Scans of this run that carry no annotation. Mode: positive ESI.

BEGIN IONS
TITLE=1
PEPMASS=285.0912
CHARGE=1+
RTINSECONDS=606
222.9302 16
225.1801 15
227.1928 21
229.2003 14
239.1426 36
241.0915 23
249.2820 12
253.1761 30
257.2107 18
267.1430 100
END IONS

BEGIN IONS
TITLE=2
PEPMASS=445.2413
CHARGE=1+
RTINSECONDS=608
184.9525 7
221.0245 9
259.8269 10
333.1404 7
382.3269 12
385.1955 15
403.0494 8
427.3544 34
429.1410 100
436.8687 11
END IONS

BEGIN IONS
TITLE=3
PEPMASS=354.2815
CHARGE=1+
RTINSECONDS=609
103.0612 100
175.0844 92
337.2052 48
END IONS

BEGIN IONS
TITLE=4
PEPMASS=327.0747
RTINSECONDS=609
91.0533 7
98.9833 3
105.0325 85
129.0686 7
207.1145 12
249.0882 7
327.0745 100
END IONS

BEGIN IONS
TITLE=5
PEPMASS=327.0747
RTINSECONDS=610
104.9813 87
129.1415 7
205.0706 35
207.0976 100
221.1798 3
249.0299 9
250.9542 19
253.2913 2
309.1058 13
END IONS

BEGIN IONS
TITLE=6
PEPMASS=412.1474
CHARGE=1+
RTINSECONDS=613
349.1494 3
351.0921 100
366.7301 2
368.0647 3
369.9917 7
371.1826 3
377.2011 3
394.1664 41
395.3421 44
403.3626 3
END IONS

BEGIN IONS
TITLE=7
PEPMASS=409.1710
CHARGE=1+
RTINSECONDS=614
187.1321 2
219.1861 3
245.2079 2
367.1284 2
373.2998 2
374.3029 4
390.3571 2
391.2679 20
392.2257 11
409.1700 100
END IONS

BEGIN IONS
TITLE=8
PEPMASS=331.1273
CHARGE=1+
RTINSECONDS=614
98.9832 2
101.0588 6
175.0134 69
181.0237 2
227.0441 6
231.0753 22
275.0649 19
331.1270 100
END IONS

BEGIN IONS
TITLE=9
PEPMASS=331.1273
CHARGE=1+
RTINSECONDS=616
175.0787 61
227.0875 16
231.1020 43
253.0302 24
254.9781 13
270.3358 14
271.2899 30
275.1453 100
313.2558 50
314.2452 13
END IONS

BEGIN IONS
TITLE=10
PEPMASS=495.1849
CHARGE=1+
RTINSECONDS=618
127.0141 30
179.0447 18
181.0238 100
195.0394 14
227.0438 23
283.1061 25
313.1162 83
369.1783 77
439.1230 45
495.1843 13
END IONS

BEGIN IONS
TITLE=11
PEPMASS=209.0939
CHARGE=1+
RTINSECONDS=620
103.0532 4
105.0324 7
115.0531 1
125.0947 1
131.0477 48
138.9911 2
153.1255 2
181.0989 3
191.0832 4
209.0935 100
END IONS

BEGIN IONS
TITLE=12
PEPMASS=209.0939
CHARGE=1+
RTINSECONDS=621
115.1267 15
149.0560 13
151.1108 7
152.0067 5
153.1122 19
163.0658 13
164.9372 10
167.0930 7
173.1545 12
191.1781 100
END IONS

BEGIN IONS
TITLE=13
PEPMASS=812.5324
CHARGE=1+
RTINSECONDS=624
207.9082 100
454.2968 6
528.4052 5
605.5973 71
627.6071 62
645.6035 8
714.6237 48
723.6100 6
725.5493 72
794.3932 4
END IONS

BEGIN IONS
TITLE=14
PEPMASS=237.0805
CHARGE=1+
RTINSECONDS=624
105.0324 3
116.9668 100
134.9771 11
152.9874 3
195.0338 74
227.9227 3
END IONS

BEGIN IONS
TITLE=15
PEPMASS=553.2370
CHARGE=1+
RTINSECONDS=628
372.2182 31
412.2679 19
493.0306 25
494.5931 24
495.3185 36
518.3188 21
530.8506 25
532.7044 26
535.1738 100
536.3096 74
END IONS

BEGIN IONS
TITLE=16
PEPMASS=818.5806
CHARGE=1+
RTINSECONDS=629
633.6239 100
720.4366 5
731.5961 15
732.3661 4
734.0399 8
754.9342 7
760.5132 5
791.1902 5
800.8577 18
801.6462 4
END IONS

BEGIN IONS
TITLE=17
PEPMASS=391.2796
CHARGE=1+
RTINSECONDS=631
71.0717 7
113.0543 26
148.9540 89
166.9677 17
260.9747 25
279.0878 100
373.1953 9
END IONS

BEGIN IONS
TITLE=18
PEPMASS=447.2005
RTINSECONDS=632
165.0290 3
241.0596 1
297.1213 3
335.0751 1
353.1834 28
391.1384 17
407.7838 1
447.2013 100
END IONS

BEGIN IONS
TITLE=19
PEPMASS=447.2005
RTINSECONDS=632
141.1642 4
289.1849 6
297.1167 3
307.2088 3
353.1584 65
391.1372 100
429.2508 5
431.1429 4
END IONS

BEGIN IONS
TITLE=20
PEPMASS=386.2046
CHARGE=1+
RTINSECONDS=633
103.0736 7
105.0324 100
113.1523 4
122.1634 4
247.1097 5
258.0832 4
297.2389 11
316.8520 6
340.9041 4
369.2144 5
END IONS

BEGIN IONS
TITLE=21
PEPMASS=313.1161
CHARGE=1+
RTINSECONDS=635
83.0874 31
175.0307 17
193.0146 12
204.9773 14
227.1326 9
253.2149 9
257.0031 100
267.1928 17
271.1936 10
295.2146 22
END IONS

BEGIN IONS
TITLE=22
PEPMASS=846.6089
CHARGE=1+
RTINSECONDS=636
562.2045 5
564.2443 11
605.7148 3
639.6997 5
660.7173 4
661.7100 100
745.6514 2
748.5281 3
759.5508 12
784.5736 3
END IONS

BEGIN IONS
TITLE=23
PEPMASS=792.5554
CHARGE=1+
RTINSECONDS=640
470.2717 6
605.5267 19
606.5399 15
607.5928 100
705.5131 24
749.4303 8
751.2253 7
774.2406 11
775.5520 18
782.9730 6
END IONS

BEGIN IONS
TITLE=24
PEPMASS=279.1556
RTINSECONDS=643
148.9913 29
157.0114 9
167.0034 15
181.2262 5
189.0553 5
205.0112 100
243.2280 17
251.0336 17
261.2570 61
262.2697 8
END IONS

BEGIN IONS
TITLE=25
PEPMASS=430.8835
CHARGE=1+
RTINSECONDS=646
208.9121 11
210.9556 4
318.8781 50
320.8746 100
412.3348 4
413.2050 5
END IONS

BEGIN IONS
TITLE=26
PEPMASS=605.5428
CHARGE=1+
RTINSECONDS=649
265.2639 82
507.3633 21
541.0094 24
543.0264 28
545.9391 21
547.3288 39
570.3303 26
587.2960 93
588.2497 100
597.2629 51
END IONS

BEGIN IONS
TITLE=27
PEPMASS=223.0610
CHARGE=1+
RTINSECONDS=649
105.0324 67
117.0686 4
129.0685 4
145.0630 19
164.9558 10
181.0985 6
205.0985 9
207.0297 52
209.0091 30
223.0610 100
END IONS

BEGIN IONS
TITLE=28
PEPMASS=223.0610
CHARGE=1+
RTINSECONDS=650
105.0041 8
137.1118 3
145.1096 3
153.1956 3
165.1781 6
176.9946 17
195.1344 6
205.1390 32
206.9845 100
209.0761 6
END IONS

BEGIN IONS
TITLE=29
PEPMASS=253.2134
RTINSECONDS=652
151.0732 6
169.1190 5
193.0175 13
195.0680 15
197.1693 5
207.2237 12
211.0622 21
217.2106 28
225.2609 5
235.1161 100
END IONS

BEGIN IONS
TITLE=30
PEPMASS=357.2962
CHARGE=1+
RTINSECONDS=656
91.0532 6
105.0324 21
115.0377 37
227.9227 12
240.2302 5
267.9649 38
287.0024 5
298.8437 6
316.8547 100
326.8494 31
END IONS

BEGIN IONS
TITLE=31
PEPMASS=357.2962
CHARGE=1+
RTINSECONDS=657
115.0672 29
132.9428 20
227.0265 17
237.1307 3
245.1218 100
297.0723 6
311.2472 3
339.1611 27
340.0973 4
341.0276 16
END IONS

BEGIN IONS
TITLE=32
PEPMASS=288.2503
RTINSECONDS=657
106.0851 100
177.0654 3
178.0685 10
227.1976 32
270.2390 5
288.2498 53
END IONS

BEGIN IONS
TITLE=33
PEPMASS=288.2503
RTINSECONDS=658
106.0509 100
178.0289 3
226.2379 4
227.1535 37
228.1299 3
246.1792 3
270.1952 30
271.1425 12
END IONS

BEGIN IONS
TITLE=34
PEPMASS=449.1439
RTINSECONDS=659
165.0290 21
260.9893 64
318.8498 19
337.0198 78
354.1877 20
355.1897 95
393.0813 100
393.1451 35
409.7828 36
449.1446 42
END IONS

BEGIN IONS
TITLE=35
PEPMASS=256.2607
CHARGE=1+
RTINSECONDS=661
141.1385 5
186.1920 10
196.0109 10
197.0067 14
197.9523 9
214.0153 11
214.9252 9
220.1578 25
238.1623 100
239.0610 66
END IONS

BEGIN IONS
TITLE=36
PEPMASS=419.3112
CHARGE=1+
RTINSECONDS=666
127.1297 71
149.0645 14
265.2840 8
275.1542 100
293.1607 52
356.6761 5
361.1342 6
401.1647 17
402.0914 11
410.8691 64
END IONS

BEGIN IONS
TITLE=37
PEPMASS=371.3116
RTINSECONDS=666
101.0587 14
105.0323 11
111.0429 30
116.9667 27
129.0531 27
195.0336 100
268.2600 30
268.9460 8
314.1190 8
315.1223 27
END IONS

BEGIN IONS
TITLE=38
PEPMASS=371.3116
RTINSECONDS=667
128.9919 19
147.0059 19
241.1445 27
259.1228 95
268.2056 18
314.1248 27
315.1195 100
329.0126 7
353.0959 14
355.1282 16
END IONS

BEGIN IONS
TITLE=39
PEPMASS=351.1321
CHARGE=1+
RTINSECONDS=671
230.0663 19
269.1636 18
274.2107 12
277.8847 11
291.0671 22
305.2267 100
309.2198 35
315.1331 22
333.2733 81
334.0307 24
END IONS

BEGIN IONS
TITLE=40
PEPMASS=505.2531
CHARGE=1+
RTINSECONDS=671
91.9513 4
108.0433 34
169.1772 4
226.9051 4
236.1015 4
265.2690 4
302.2861 5
303.3697 4
391.1408 7
447.2010 100
END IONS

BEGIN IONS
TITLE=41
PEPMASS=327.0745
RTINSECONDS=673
105.0772 23
133.0526 8
207.1366 49
223.1159 37
251.0144 100
253.2889 8
267.0792 15
271.2304 8
281.2195 11
309.1284 36
END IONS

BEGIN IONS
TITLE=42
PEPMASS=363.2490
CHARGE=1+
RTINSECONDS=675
99.1183 39
148.9757 15
195.1053 8
247.0085 100
257.2802 4
265.2388 23
302.9230 11
317.2693 15
345.2531 20
346.2357 7
END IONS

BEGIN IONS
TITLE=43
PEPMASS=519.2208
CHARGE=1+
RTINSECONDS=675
165.0292 14
181.0238 11
203.0804 8
233.0909 100
313.1157 13
331.1265 10
369.1791 22
395.0971 14
463.1588 56
519.2211 38
END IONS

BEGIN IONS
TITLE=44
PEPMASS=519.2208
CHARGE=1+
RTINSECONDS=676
233.0272 14
399.1217 6
449.2284 8
451.2092 27
459.1250 8
463.1218 100
501.2541 16
502.2646 8
503.1184 6
510.4587 10
END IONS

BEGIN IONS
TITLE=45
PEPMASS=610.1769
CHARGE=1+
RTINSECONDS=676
149.0432 16
221.0816 32
239.0917 12
266.9948 7
281.0481 17
285.0067 28
299.0584 17
355.0659 100
400.9794 12
415.0321 9
END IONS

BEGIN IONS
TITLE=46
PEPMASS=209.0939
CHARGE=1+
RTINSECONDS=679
130.9700 26
135.0836 7
137.0521 5
149.0614 11
151.1034 14
153.0934 12
163.1074 9
191.0501 100
192.2417 4
193.0970 8
END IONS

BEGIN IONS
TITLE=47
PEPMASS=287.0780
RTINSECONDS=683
176.9402 100
226.2498 25
227.0878 13
231.0416 6
241.2436 4
244.9910 4
245.9798 3
251.0627 5
269.1900 46
270.2054 25
END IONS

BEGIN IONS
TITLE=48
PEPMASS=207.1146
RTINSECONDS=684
121.0661 5
129.0711 100
133.1097 7
139.1434 4
161.1534 13
163.1657 3
179.1454 11
180.1084 3
189.1550 60
203.1012 4
END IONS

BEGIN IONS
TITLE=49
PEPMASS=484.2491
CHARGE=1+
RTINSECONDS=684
99.0794 3
133.0845 5
153.0895 4
155.1050 7
225.1095 100
395.2020 23
END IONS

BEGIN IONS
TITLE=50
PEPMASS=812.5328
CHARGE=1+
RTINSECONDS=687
208.0158 97
454.2320 10
489.4814 4
605.5785 100
627.5989 80
645.6707 12
714.6243 46
725.5237 99
726.1526 9
794.4785 10
END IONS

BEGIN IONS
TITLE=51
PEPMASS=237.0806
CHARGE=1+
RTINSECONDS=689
105.0325 3
116.9668 100
117.0687 2
134.9771 11
152.9874 2
195.0338 76
227.9224 3
END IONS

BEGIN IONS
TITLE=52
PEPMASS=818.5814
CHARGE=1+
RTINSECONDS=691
287.1074 6
632.8242 19
633.5714 100
671.6016 5
731.5758 31
760.5979 8
775.2770 8
783.5221 18
800.4312 12
801.5140 70
END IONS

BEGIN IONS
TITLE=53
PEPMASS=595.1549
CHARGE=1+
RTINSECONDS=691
117.0087 100
147.0189 4
147.0787 9
147.1151 17
239.0448 4
376.9946 4
393.0833 6
407.0007 63
408.0032 5
595.1539 19
END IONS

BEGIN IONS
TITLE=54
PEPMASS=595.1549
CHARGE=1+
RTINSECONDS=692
403.2868 6
509.1165 7
534.6350 8
537.2432 30
539.1187 100
565.1664 27
576.5390 14
577.2898 22
578.2713 10
587.0850 16
END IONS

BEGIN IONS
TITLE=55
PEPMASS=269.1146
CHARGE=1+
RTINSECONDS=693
95.0845 4
109.1000 4
123.1156 4
179.0333 4
181.0314 4
211.9098 7
229.9209 74
239.9161 22
251.1975 11
269.1136 100
END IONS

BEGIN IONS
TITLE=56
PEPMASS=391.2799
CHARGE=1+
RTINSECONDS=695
71.0426 7
113.0790 29
148.9454 92
166.9573 18
260.9767 26
279.0940 100
373.1512 3
END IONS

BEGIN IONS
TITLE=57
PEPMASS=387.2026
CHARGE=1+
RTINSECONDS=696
223.0719 6
229.1198 16
285.1779 15
326.9377 22
331.0896 100
341.3680 6
343.1502 7
369.0849 71
370.3124 17
379.1937 10
END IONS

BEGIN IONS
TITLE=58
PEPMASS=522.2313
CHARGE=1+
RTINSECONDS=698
337.2924 21
449.1303 100
462.1671 3
464.2244 4
466.2697 11
478.1957 3
504.1868 19
505.1497 56
506.9417 4
513.8378 4
END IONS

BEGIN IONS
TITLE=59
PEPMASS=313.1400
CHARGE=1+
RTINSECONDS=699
91.0626 11
149.0224 23
205.0446 100
207.0988 41
235.0889 11
239.1168 34
253.2521 12
257.1203 9
281.1573 10
295.2313 46
END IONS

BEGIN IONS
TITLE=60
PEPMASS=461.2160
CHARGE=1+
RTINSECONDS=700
297.1329 3
353.2040 90
387.1678 3
401.0863 7
405.1589 100
416.0282 4
426.3585 5
443.2207 15
444.2556 6
452.1022 5
END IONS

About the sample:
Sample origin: Homo sapiens
Acquired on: LTQ Orbitrap Velos
Sample: treatment: pandemic H1N1 influenza virus (Cal04); time: 36 h; extract: MPLEx chloroform/methanol, organic phase (lipids); method: lipidomics LC-MS/MS, positive mode, C18 column, LTQ Orbitrap Velos; strain: Calu-3; material: cultured lung cells, lipid extract
Study: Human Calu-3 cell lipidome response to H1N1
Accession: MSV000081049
